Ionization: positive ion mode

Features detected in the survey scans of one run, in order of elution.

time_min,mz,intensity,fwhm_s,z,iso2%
6.64,359.569,4.3e3,3,-,-
6.65,253.629,1.5e4,4,-,-
6.65,489.361,5.9e3,35,-,-
6.65,253.633,1.6e4,3,-,-
6.65,450.295,1.6e4,4,1,-
6.65,463.213,6.7e3,3,-,-
6.66,490.290,1.5e4,3,1,-
6.66,309.280,4.4e3,3,-,-
6.67,736.482,8.2e3,3,1,-
6.67,314.342,6.0e3,3,-,-
6.67,611.294,5.1e3,2,-,-
6.68,510.585,3.4e4,2,-,-
6.68,594.305,1.9e4,3,1,-
6.68,283.661,1.3e4,3,-,-
6.68,316.632,9.5e3,3,2,-
6.68,184.002,7.6e3,20,-,-
6.68,473.263,5.8e3,3,-,-
6.68,492.342,5.7e3,3,-,-
6.68,529.331,4.1e3,2,2,-
6.68,125.083,5.4e3,8,-,-
6.69,81.521,2.1e4,32,-,-
6.69,229.142,4.2e3,2,-,-
6.69,415.302,4.1e3,3,-,-
6.70,692.456,7.7e3,3,1,-
6.70,343.223,9.2e3,3,1,-
6.70,394.350,8.7e3,3,1,-
6.70,389.222,6.2e3,3,-,-
6.70,345.195,4.7e3,3,-,-
6.71,350.325,2.9e4,3,1,-
6.71,151.096,1.1e4,3,-,-
6.71,150.099,4.4e3,3,-,-
6.71,82.014,3.9e3,22,-,-
6.72,292.300,1.3e4,5,-,-
6.72,565.254,6.5e3,5,1,-
6.72,351.328,5.5e3,3,-,-
6.72,252.640,4.6e3,3,-,-
6.72,446.301,4.0e3,3,-,-
6.72,228.233,2.1e4,3,-,-
6.72,464.703,1.6e4,3,-,-
6.72,483.285,8.7e3,4,2,-
6.72,443.251,6.4e3,3,-,-
6.72,477.286,5.2e3,4,2,-
6.72,252.643,4.9e3,3,-,-
6.72,427.301,4.2e3,5,-,-
6.73,245.635,2.1e4,4,2,-
6.73,452.530,1.1e4,3,-,-
6.73,530.358,5.6e3,3,1,-
6.73,474.295,2.1e4,4,1,-
6.73,490.261,1.0e4,4,1,-
6.73,447.218,9.7e3,4,1,-
6.73,443.245,6.5e3,6,-,-
6.73,678.475,4.8e3,5,1,-
6.73,280.300,4.4e3,4,-,-
6.73,570.249,3.9e3,3,-,-
6.73,512.298,3.9e3,3,-,-
6.74,648.428,6.7e3,4,1,-
6.74,319.226,4.5e3,5,-,-
6.74,788.618,4.1e3,4,-,-
6.74,506.358,1.9e4,4,1,-
6.74,494.358,1.1e4,2,-,-
6.75,634.451,6.1e3,5,1,-
6.75,272.659,4.1e3,3,2,-
6.75,426.355,5.6e3,3,-,-
6.76,604.406,5.9e3,4,1,-
6.77,590.426,7.4e3,4,1,-
6.77,125.085,6.1e3,9,-,-
6.77,494.321,2.0e4,4,1,-
6.78,142.977,1.7e4,31,-,-
6.78,255.945,7.0e3,30,-,-
6.78,128.019,5.5e3,31,-,-
6.78,239.966,5.0e3,30,-,-
6.78,400.273,4.3e3,8,-,-
6.78,272.936,4.2e3,4,-,-
6.79,558.350,7.6e3,5,-,-
6.79,546.402,7.1e3,5,1,-
6.79,112.978,6.8e3,31,-,-
6.79,603.534,4.6e3,22,-,-
6.79,537.365,1.5e4,3,-,-
6.79,677.340,1.3e4,3,1,18
6.79,287.662,1.0e4,4,-,-
6.79,167.012,8.9e3,31,-,-
6.79,546.395,6.9e3,6,1,-
6.79,512.308,6.8e3,3,1,-
6.79,534.390,5.3e3,4,1,-
6.80,143.996,1.0e4,30,-,-
6.80,394.270,9.2e3,3,1,-
6.80,264.640,5.3e3,3,-,-
6.80,485.233,4.8e3,3,-,-
6.80,533.387,8.7e3,19,-,-
6.81,61.008,7.3e3,32,-,-
6.81,560.379,5.3e3,4,1,-
6.81,502.372,4.8e3,5,1,-
6.81,463.303,4.6e3,6,-,-
6.81,380.248,4.4e3,3,-,-
6.82,532.383,3.4e4,19,-,-
6.82,644.373,6.7e3,4,1,-
6.82,265.253,5.2e3,4,-,-
6.82,151.035,4.9e3,16,-,-
6.82,301.074,4.5e3,25,-,-
6.83,507.268,7.0e3,6,-,-
